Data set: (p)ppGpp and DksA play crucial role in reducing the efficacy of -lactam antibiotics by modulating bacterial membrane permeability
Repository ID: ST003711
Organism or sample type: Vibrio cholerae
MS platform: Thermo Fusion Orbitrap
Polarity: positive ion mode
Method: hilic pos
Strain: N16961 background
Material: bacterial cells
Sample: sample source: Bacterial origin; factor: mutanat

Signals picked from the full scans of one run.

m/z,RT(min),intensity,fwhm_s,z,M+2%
659.0639,2.11,9.3e3,28,-,-
349.5135,2.11,8.5e3,40,-,-
584.3565,2.11,7.3e3,25,-,-
793.5710,2.11,6.7e3,21,-,-
415.9772,2.11,4.6e3,25,-,-
604.0650,2.14,3.6e4,29,-,-
426.2616,2.14,2.6e4,17,1,-
498.0580,2.14,2.2e4,29,-,-
713.5661,2.14,1.8e4,28,-,-
714.5639,2.14,1.8e4,22,-,-
121.0397,2.14,1.8e4,30,-,-
416.5566,2.14,1.4e4,26,-,-
714.0297,2.14,1.1e4,42,-,-
550.5616,2.14,9.8e3,21,-,-
880.5445,2.14,9.7e3,26,-,-
868.0825,2.14,9.7e3,22,-,-
527.5560,2.14,9.3e3,16,-,-
413.9801,2.14,8.7e3,42,-,-
363.2608,2.14,7.8e3,25,-,-
429.0187,2.14,7.8e3,30,-,-
183.0347,2.14,7.8e3,26,-,-
247.0740,2.14,7.7e3,42,-,-
580.5594,2.14,7.7e3,26,-,-
346.3470,2.14,7.2e3,9,-,-
430.0171,2.14,6.8e3,37,-,-
251.0674,2.14,5.5e3,15,-,-
720.0543,2.17,3.9e4,28,-,-
981.0790,2.17,2.3e4,28,-,-
877.5688,2.17,9.0e3,26,-,-
716.5622,2.17,8.9e3,26,-,-
672.4090,2.17,7.5e3,26,-,-
517.9895,2.17,7.5e3,40,-,-
483.0203,2.17,7.4e3,40,-,-
650.3954,2.17,7.2e3,17,-,-
743.9820,2.17,7.1e3,38,-,-
528.5543,2.17,6.4e3,19,-,-
562.3435,2.17,6.3e3,12,-,-
926.0787,2.17,6.0e3,21,-,-
694.4223,2.17,5.7e3,35,-,-
192.1746,2.17,5.6e3,19,-,-
564.5220,2.20,4.4e4,38,-,-
722.5330,2.20,3.0e4,40,-,-
565.5207,2.20,2.9e4,40,-,-
130.0863,2.20,2.2e4,14,-,-
720.5358,2.20,1.4e4,40,-,-
887.5338,2.20,1.1e4,38,1,-
526.5574,2.20,1.1e4,31,-,-
369.5446,2.20,6.3e3,19,-,-
309.9707,2.20,5.8e3,35,-,-
178.0406,2.20,5.6e3,14,-,-
719.5387,2.20,5.3e3,19,-,-
605.5623,2.20,5.1e3,21,-,-
885.0388,2.20,4.7e3,17,-,-
606.0621,2.23,6.0e4,28,-,-
724.5298,2.23,3.3e4,37,-,-
979.0817,2.23,2.4e4,22,-,-
611.0544,2.23,2.3e4,33,-,-
817.0766,2.23,1.8e4,29,-,-
722.0515,2.23,1.5e4,28,-,-
249.0704,2.23,1.2e4,22,-,-
524.5602,2.23,1.1e4,29,-,-
452.0450,2.23,1.0e4,22,-,-
314.5443,2.23,9.6e3,16,-,-
616.5273,2.23,9.1e3,38,-,-
105.0903,2.23,8.7e3,28,-,-
284.0472,2.23,7.9e3,26,-,-
376.0153,2.23,6.2e3,31,-,-
399.0417,2.23,5.5e3,21,-,-
563.0238,2.23,5.0e3,10,-,-
365.5505,2.25,5.0e4,26,-,-
656.0697,2.25,4.7e4,33,-,-
364.5520,2.25,4.5e4,28,-,-
870.0798,2.25,4.1e4,26,-,-
418.5537,2.25,3.9e4,28,-,-
420.5507,2.25,3.3e4,22,-,-
417.5552,2.25,3.0e4,28,-,-
821.0702,2.25,2.6e4,29,1,80
885.5366,2.25,2.5e4,38,-,-
312.5472,2.25,2.4e4,17,-,-
554.5555,2.25,2.4e4,21,1,28
394.0488,2.25,2.2e4,28,-,-
873.5750,2.25,2.1e4,22,-,-
977.0851,2.25,1.3e4,21,-,-
102.1278,2.25,1.3e4,102,-,-
871.5768,2.25,1.3e4,22,-,-
318.3156,2.25,1.3e4,10,-,-
686.5652,2.25,9.6e3,15,-,-
927.0774,2.25,7.9e3,22,1,93
482.0218,2.25,7.6e3,35,-,-
455.5200,2.25,6.8e3,30,-,-
606.5614,2.25,5.9e3,22,-,-
682.9904,2.25,5.7e3,35,-,-
495.0628,2.28,4.9e4,29,-,-
563.5235,2.28,4.3e4,38,-,-
366.5490,2.28,4.0e4,26,-,-
344.0414,2.28,3.9e4,29,-,-
980.0801,2.28,2.6e4,29,-,-
553.5574,2.28,2.5e4,22,-,-
196.0671,2.28,2.5e4,24,-,-
721.5341,2.28,2.3e4,40,-,-
367.5476,2.28,2.2e4,29,-,-
716.0255,2.28,2.2e4,42,-,-
194.0701,2.28,2.2e4,28,-,-
882.5414,2.28,1.9e4,40,-,-
291.0381,2.28,1.7e4,29,-,-
712.5675,2.28,1.6e4,28,-,-
390.0549,2.28,1.3e4,26,-,-
825.0638,2.28,8.9e3,28,-,-
348.5150,2.28,8.3e3,38,-,-
870.5789,2.28,8.1e3,24,-,-
567.5179,2.28,7.3e3,33,-,-
362.5550,2.28,7.3e3,21,-,-
375.0168,2.28,6.5e3,15,-,-
288.0054,2.28,5.9e3,22,-,-
711.3051,2.28,4.8e3,17,-,-
662.0607,2.31,6.5e4,33,1,58
232.0438,2.31,6.3e4,26,-,-
503.0511,2.31,6.0e4,31,-,-
723.0521,2.31,5.7e4,29,-,-
603.0664,2.31,5.5e4,31,-,-
442.0597,2.31,5.2e4,29,1,-
472.5555,2.31,4.9e4,28,-,-
450.0479,2.31,4.5e4,28,-,-
419.5523,2.31,4.0e4,29,-,-
549.0648,2.31,3.0e4,28,-,-
397.0447,2.31,2.6e4,29,-,-
337.0516,2.31,2.5e4,26,-,-
548.0660,2.31,2.4e4,22,-,-
884.5382,2.31,2.4e4,40,-,-
725.5286,2.31,2.3e4,38,-,-
982.0773,2.31,2.3e4,26,1,58
505.0481,2.31,2.1e4,29,-,-
311.5487,2.31,1.9e4,28,-,-
872.5758,2.31,1.8e4,28,-,-
551.5601,2.31,1.7e4,24,-,-
666.0544,2.31,1.5e4,29,-,-
286.0441,2.31,1.2e4,26,-,-
725.0499,2.31,1.2e4,26,-,-
368.5461,2.31,1.1e4,26,-,-
73.0343,2.31,1.0e4,29,-,-
469.5599,2.31,1.0e4,24,-,-
199.9699,2.31,9.3e3,40,-,-
613.0520,2.31,8.6e3,21,-,-
236.0379,2.31,8.2e3,28,-,-
304.3652,2.31,7.6e3,12,-,-
346.0385,2.31,7.1e3,22,-,-
614.5297,2.31,6.6e3,28,-,-
431.0156,2.31,6.2e3,26,-,-
343.0058,2.31,5.9e3,29,-,-
396.0456,2.31,5.7e3,12,-,-
713.3029,2.31,5.7e3,10,-,-
485.0176,2.31,5.5e3,15,-,-
560.0484,2.31,5.5e3,19,-,-
481.0234,2.31,5.5e3,14,-,-
230.0468,2.34,5.4e4,26,-,-
339.0486,2.34,4.9e4,26,-,-
88.0637,2.34,4.0e4,29,-,-
471.5570,2.34,4.0e4,26,-,-
473.5540,2.34,3.8e4,26,-,-
445.0552,2.34,3.3e4,28,-,-
392.0520,2.34,3.0e4,28,-,-
234.0408,2.34,3.0e4,31,-,-
474.5525,2.34,2.9e4,22,1,-
558.0515,2.34,2.6e4,21,-,-
71.0372,2.34,2.5e4,28,-,-
470.5585,2.34,2.5e4,28,-,-
869.0807,2.34,2.1e4,26,-,-
874.5729,2.34,2.0e4,24,1,56
341.0453,2.34,2.0e4,29,-,-
879.0663,2.34,1.8e4,12,-,-
313.5458,2.34,1.7e4,26,-,-
886.5356,2.34,1.7e4,38,-,-
421.5493,2.34,1.6e4,26,-,-
90.0608,2.34,1.6e4,28,-,-
978.0836,2.34,1.4e4,28,-,-
654.0734,2.34,1.4e4,28,-,-
601.0693,2.34,1.4e4,29,-,-
310.5501,2.34,1.2e4,26,-,-
711.5688,2.34,1.1e4,29,-,-
815.0791,2.34,9.7e3,31,-,-
615.5283,2.34,9.2e3,38,-,-
288.0412,2.34,7.3e3,28,-,-
198.0642,2.34,7.3e3,28,-,-
985.0727,2.34,7.0e3,30,-,-
523.5620,2.34,6.4e3,17,-,-
794.5684,2.34,6.1e3,21,-,-
827.0615,2.34,5.4e3,21,-,-
684.5690,2.34,5.2e3,12,-,-
610.0563,2.36,1.7e4,22,-,-
722.0159,2.36,1.2e4,42,-,-
197.9728,2.36,9.6e3,40,-,-
507.0455,2.36,5.2e3,10,-,-
434.3127,2.39,3.5e4,14,-,-
718.0220,2.39,2.9e4,42,-,-
720.0189,2.39,2.4e4,42,-,-
290.0025,2.39,7.8e3,40,-,-
618.5239,2.39,7.5e3,38,-,-
318.3003,2.39,5.4e3,7,-,-
758.9198,2.42,4.9e4,7,-,-
360.2017,2.42,3.6e4,10,-,-
750.9316,2.42,3.3e4,7,-,-
760.9173,2.42,2.5e4,7,-,-
327.1068,2.42,2.1e4,21,-,-
398.1306,2.42,1.5e4,12,-,-
738.9516,2.42,1.4e4,7,-,-
346.2338,2.42,1.2e4,10,-,-
441.3073,2.42,1.1e4,9,-,-
173.0921,2.42,1.0e4,17,-,-
775.8551,2.45,6.2e4,7,-,-
777.8522,2.45,5.1e4,7,-,-
773.8582,2.45,4.3e4,7,-,-
796.7845,2.45,4.1e4,5,-,-
798.7817,2.45,4.0e4,7,-,-
284.3312,2.45,3.6e4,9,-,-
817.7139,2.45,3.4e4,5,-,-
779.8491,2.45,3.1e4,5,-,-
794.7873,2.45,2.8e4,5,-,-
800.7786,2.45,2.7e4,5,-,-
137.0652,2.45,2.6e4,9,-,-
819.7112,2.45,2.4e4,5,-,-
330.3367,2.45,2.4e4,18,1,-
815.7168,2.45,2.2e4,9,-,-
242.2843,2.45,2.0e4,30,-,-
840.6403,2.45,1.9e4,5,-,-
821.7084,2.45,1.8e4,5,-,-
792.7897,2.45,1.8e4,7,-,-
282.1197,2.45,1.3e4,12,-,-
838.6433,2.45,1.2e4,11,-,-
193.1084,2.45,1.2e4,12,-,-
799.7430,2.45,1.1e4,9,-,-
384.1627,2.45,1.0e4,21,-,-
288.2533,2.45,9.3e3,12,-,-
716.4350,2.45,6.2e3,7,-,-
116.0707,2.45,6.1e3,38,-,-
356.3524,2.45,5.4e3,30,-,-
293.1748,2.45,4.8e3,63,-,-
72.0809,2.45,4.6e3,30,-,-
717.4676,2.48,6.3e4,9,1,-
701.4938,2.48,3.2e4,7,1,-
737.5647,2.48,2.9e4,5,-,-
414.2153,2.48,2.9e4,7,-,-
218.1751,2.48,2.6e4,16,-,-
342.2388,2.48,1.9e4,27,-,-
312.3261,2.48,1.7e4,9,-,-
119.0605,2.48,1.4e4,7,-,-
421.3173,2.48,1.4e4,7,-,-
360.1952,2.48,7.8e3,21,-,-
170.8544,2.48,7.2e3,39,-,-
138.0550,2.48,5.2e3,9,-,-
199.2057,2.48,4.7e3,27,-,-
280.1625,2.48,4.7e3,12,-,-
437.9981,2.51,3.1e4,23,-,-
244.2635,2.51,2.1e4,11,-,-
340.1634,2.51,1.8e4,11,-,-
580.7606,2.51,1.5e4,18,-,-
111.0554,2.51,1.2e4,66,-,-
206.0668,2.51,1.1e4,283,-,-
216.1594,2.51,1.1e4,18,-,-
564.7860,2.51,1.0e4,18,-,-
638.7190,2.51,6.5e3,19,-,-
100.1122,2.51,5.8e3,35,-,-
137.1326,2.51,5.4e3,21,-,-
170.0924,2.54,4.3e4,18,-,-
264.7554,2.54,2.0e4,30,-,-
470.5792,2.54,1.9e4,28,-,-
484.5558,2.54,1.5e4,28,-,-
394.9213,2.54,1.5e4,21,-,-
119.0353,2.54,1.5e4,19,-,-
272.1857,2.54,1.4e4,14,-,-
380.8255,2.54,1.3e4,16,-,-
475.9539,2.54,1.2e4,23,-,-
444.9287,2.54,1.2e4,12,-,-
259.1289,2.54,1.1e4,12,-,-
422.0241,2.54,1.1e4,21,-,-
514.9860,2.54,9.3e3,14,-,-
530.6878,2.54,8.0e3,16,-,-
644.8638,2.54,8.0e3,14,-,-
562.7892,2.54,7.5e3,19,-,-
490.8538,2.54,7.2e3,19,-,-
566.7836,2.54,6.8e3,16,-,-
546.6619,2.54,6.4e3,14,-,-
378.6754,2.54,5.2e3,11,-,-
649.9662,2.54,4.6e3,12,-,-
340.9914,2.57,4.1e4,19,1,-
432.8952,2.57,3.6e4,19,-,-
295.0663,2.57,3.5e4,18,-,-
674.9675,2.57,3.3e4,16,1,84
196.9836,2.57,3.0e4,14,-,-
642.8662,2.57,1.7e4,16,-,-
382.8227,2.57,1.7e4,14,-,-
416.9212,2.57,1.6e4,21,-,-
601.0353,2.57,1.5e4,14,-,-
458.9053,2.57,1.4e4,14,-,-
658.9936,2.57,1.4e4,18,-,-
500.1040,2.57,1.3e4,18,-,-
398.7967,2.57,1.3e4,18,-,-
442.9315,2.57,1.2e4,12,-,-
640.8691,2.57,1.2e4,14,-,-
504.8304,2.57,1.2e4,18,-,-
582.7578,2.57,1.1e4,18,-,-
578.7630,2.57,1.0e4,18,-,-
678.9620,2.57,8.5e3,16,-,-
400.7941,2.57,7.8e3,12,-,-
585.8633,2.57,7.8e3,19,-,-
402.0213,2.57,7.4e3,23,-,-
647.9690,2.57,6.9e3,12,-,-
274.0813,2.57,6.5e3,12,-,-
603.0324,2.57,6.5e3,14,-,-
750.8971,2.57,6.3e3,12,-,-
384.8201,2.57,6.2e3,16,-,-
297.0848,2.57,5.9e3,9,-,-
98.9189,2.57,5.8e3,25,-,-
640.7159,2.57,5.8e3,16,-,-
611.1847,2.57,5.2e3,37,-,-
256.2999,2.60,5.9e4,9,1,-
302.3054,2.60,5.1e4,16,-,-
286.3105,2.60,4.9e4,11,1,-
430.8979,2.60,4.2e4,21,-,-
222.9769,2.60,1.5e4,7,-,-
460.9026,2.60,1.2e4,12,-,-
660.9904,2.60,1.1e4,14,-,-
324.8642,2.60,8.8e3,16,-,-
560.4276,2.60,7.4e3,18,2,-
248.7814,2.60,7.3e3,37,-,-
488.8565,2.60,7.1e3,18,-,-
402.1270,2.60,7.0e3,11,-,-
454.8772,2.60,6.5e3,16,-,-
120.9663,2.60,6.4e3,27,-,-
422.3490,2.60,4.6e3,9,-,-
212.9576,2.63,6.6e4,18,1,-
175.9988,2.63,3.1e4,18,-,-
414.9240,2.63,1.6e4,21,-,-
322.8668,2.63,1.3e4,14,-,-
320.9886,2.63,1.2e4,16,-,-
258.1700,2.63,1.1e4,23,-,-
215.1390,2.63,1.1e4,9,-,-
360.9607,2.63,7.1e3,16,-,-
499.3379,2.63,6.8e3,9,-,-
631.9951,2.63,5.4e3,9,-,-
661.7931,2.63,5.3e3,21,-,-
548.6593,2.63,4.9e3,14,-,-
453.1675,2.66,5.1e4,30,1,-
140.0019,2.66,3.9e4,41,-,-
181.0285,2.66,3.7e4,41,-,-
342.9886,2.66,1.9e4,19,-,-
271.0747,2.66,1.6e4,11,-,-
506.8277,2.66,1.4e4,21,-,-
320.2948,2.66,1.4e4,11,-,-
396.9187,2.66,8.7e3,18,-,-
809.6225,2.66,7.8e3,28,-,-
508.8251,2.66,7.6e3,16,-,-
293.2435,2.66,7.3e3,9,-,-
110.0350,2.66,7.3e3,14,-,-
593.2063,2.66,6.3e3,12,-,-
381.2173,2.66,5.7e3,62,-,-
348.0916,2.69,2.2e4,25,-,-
166.9508,2.69,1.9e4,7,-,-
427.0878,2.69,1.2e4,11,-,-
472.5766,2.69,1.2e4,28,-,-
434.8927,2.69,1.1e4,18,-,-
137.4732,2.69,8.2e3,14,-,-
378.9472,2.69,8.1e3,18,-,-
218.9433,2.69,8.0e3,19,-,-
136.6206,2.69,7.9e3,14,-,-
364.9818,2.69,6.7e3,14,-,-
306.2429,2.69,6.5e3,200,-,-
276.2535,2.69,5.4e3,27,-,-
569.8894,2.69,5.2e3,19,-,-
365.0625,2.69,5.0e3,18,-,-
322.2590,2.69,4.9e3,32,-,-
829.9327,2.69,4.5e3,14,-,-
460.2694,2.72,1.4e4,28,-,-
137.0268,2.72,1.2e4,9,-,-
227.1026,2.72,1.1e4,11,-,-
114.0663,2.72,9.2e3,18,-,-
265.1044,2.72,6.5e3,16,-,-
656.6901,2.72,6.3e3,16,-,-
427.3783,2.72,6.1e3,23,-,-
477.9514,2.72,5.4e3,21,-,-
283.2245,2.72,5.0e3,27,-,-
267.0918,2.72,4.5e3,12,-,-
327.0936,2.75,4.5e4,9,-,-
311.1462,2.75,3.9e4,16,1,-
830.5515,2.75,2.2e4,19,1,-
293.0472,2.75,1.9e4,19,-,-
468.5819,2.75,1.9e4,30,-,-
365.0495,2.75,1.6e4,7,-,-
654.6928,2.75,9.4e3,19,-,-
176.0376,2.75,9.3e3,7,-,-
442.3360,2.75,8.0e3,12,-,-
511.9306,2.75,7.0e3,21,-,-
417.2709,2.75,6.9e3,18,-,-
427.2916,2.75,6.7e3,14,-,-
571.8866,2.75,4.9e3,19,-,-
396.8015,2.78,5.1e4,23,2,-
334.6934,2.78,2.8e4,30,-,-
276.0690,2.78,2.2e4,25,-,-
394.3178,2.78,1.9e4,5,3,-
455.2291,2.78,1.4e4,12,-,-
370.1740,2.78,1.4e4,12,-,-
